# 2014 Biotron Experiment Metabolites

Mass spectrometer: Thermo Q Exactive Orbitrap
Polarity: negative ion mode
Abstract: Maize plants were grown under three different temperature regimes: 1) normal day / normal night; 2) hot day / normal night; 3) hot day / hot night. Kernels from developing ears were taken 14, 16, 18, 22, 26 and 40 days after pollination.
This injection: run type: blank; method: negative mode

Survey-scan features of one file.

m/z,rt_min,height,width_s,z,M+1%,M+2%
100.9606,15.20,7.6e4,7,-,-,-
783.4978,15.20,2.3e4,25,-,-,-
87.0082,15.21,8.7e4,63,-,-,-
311.2226,15.21,4.5e4,6,1,33,-
960.5991,15.21,1.0e5,18,-,-,-
115.0035,15.21,1.8e4,7,-,-,-
142.9960,15.22,5.7e4,34,-,-,-
113.0109,15.22,1.6e4,3,-,-,-
144.9234,15.22,1.2e5,35,-,-,-
747.5105,15.23,5.2e4,137,-,-,-
741.5276,15.23,1.6e4,12,-,-,-
716.5143,15.24,3.3e4,42,-,-,-
471.1992,15.24,2.0e4,9,-,-,-
742.5363,15.25,1.8e4,5,-,-,-
197.0290,15.25,1.6e4,5,-,-,-
313.0783,15.25,1.5e4,4,-,-,-
363.2147,15.25,5.5e4,5,1,20,-
337.1992,15.25,5.5e4,5,1,25,-
144.9771,15.27,7.3e4,18,-,-,-
431.2018,15.27,1.9e4,3,-,-,-
113.0108,15.28,1.8e4,3,-,-,-
142.9815,15.28,1.4e5,2,-,-,-
134.0360,15.28,1.9e4,9,-,-,-
341.2333,15.28,1.9e4,5,-,-,-
326.1885,15.29,3.4e4,6,1,25,-
100.9606,15.30,7.3e4,6,-,-,-
112.9599,15.30,1.6e4,16,-,-,-
113.0110,15.31,1.5e4,4,-,-,-
740.5238,15.33,2.6e4,48,-,-,-
143.0349,15.33,1.9e4,5,-,-,-
547.3824,15.33,1.6e4,18,-,-,-
412.3067,15.34,1.8e4,5,-,-,-
611.1583,15.35,2.6e4,5,1,38,-
769.5012,15.37,5.6e4,103,-,-,-
142.9816,15.39,1.4e5,7,-,-,-
951.5826,15.41,1.7e4,7,1,54,-
806.5866,15.41,1.6e4,2,-,-,-
989.6421,15.42,7.0e4,38,-,-,-
218.9858,15.42,2.2e4,17,-,-,-
297.2434,15.44,9.8e4,7,1,21,-
365.2302,15.44,2.2e4,4,-,-,-
227.0773,15.45,1.6e4,13,-,-,-
197.0290,15.45,1.5e4,7,-,-,-
511.0076,15.47,3.6e4,5,-,-,-
509.0106,15.47,2.8e4,6,-,-,-
112.9545,15.47,2.7e4,8,-,-,-
874.6622,15.48,1.5e4,12,-,-,-
990.6465,15.50,3.9e4,35,-,-,-
675.0746,15.50,3.1e4,5,-,-,-
142.9959,15.53,5.0e4,2,-,-,-
142.9817,15.54,1.5e5,7,-,-,-
363.2147,15.54,5.5e4,6,1,25,-
862.5517,15.55,1.8e4,4,-,-,-
356.1865,15.56,1.2e5,5,1,24,-
144.9771,15.56,7.5e4,10,-,-,-
174.0016,15.56,2.1e4,32,-,-,-
603.1652,15.57,1.7e4,5,-,-,-
100.9607,15.57,8.9e4,2,-,-,-
991.6476,15.57,1.7e4,4,-,-,-
227.0773,15.57,1.5e4,13,-,-,-
100.9607,15.60,8.6e4,2,-,-,-
220.1467,15.61,2.3e4,5,-,-,-
858.6752,15.61,3.8e4,138,-,-,-
751.0751,15.62,1.3e5,8,1,44,21
987.6240,15.62,9.9e4,31,-,-,-
100.9607,15.62,8.1e4,2,-,-,-
694.9561,15.63,4.2e4,21,-,-,-
309.1451,15.63,2.3e4,17,-,-,-
819.0595,15.63,2.0e4,5,1,22,-
387.1556,15.65,4.6e4,6,-,-,-
197.0290,15.65,1.5e4,7,-,-,-
96.9692,15.68,1.5e5,15,-,-,-
113.0114,15.68,1.8e4,5,-,-,-
742.5376,15.68,1.8e4,10,-,-,-
142.9817,15.68,1.5e5,5,-,-,-
100.9607,15.68,8.3e4,3,-,-,-
988.6319,15.68,6.2e4,23,-,-,-
696.4704,15.69,4.9e4,130,-,-,-
673.0958,15.70,2.6e4,8,1,46,-
926.6113,15.70,1.8e4,2,-,-,-
881.4772,15.70,1.5e4,22,-,-,-
494.9115,15.71,1.8e4,9,-,-,-
469.1840,15.71,1.7e4,7,-,-,-
115.0148,15.71,1.6e4,12,-,-,-
860.6350,15.72,2.8e4,92,-,-,-
776.5444,15.72,1.6e4,4,-,-,-
112.9725,15.75,5.9e4,28,-,-,-
588.9978,15.75,1.8e4,5,-,-,-
590.9952,15.77,1.9e4,4,-,-,-
897.5622,15.77,1.7e4,32,-,-,-
311.2227,15.78,1.7e4,8,-,-,-
144.9771,15.80,8.1e4,13,-,-,-
142.9960,15.81,6.0e4,17,-,-,-
111.0069,15.81,5.4e4,27,-,-,-
326.2334,15.81,3.8e4,6,-,-,-
113.0166,15.81,3.2e4,12,-,-,-
106.0408,15.82,1.0e5,2,-,-,-
107.0361,15.82,1.6e4,1,-,-,-
963.5388,15.83,3.8e4,101,-,-,-
763.4529,15.83,1.6e4,10,-,-,-
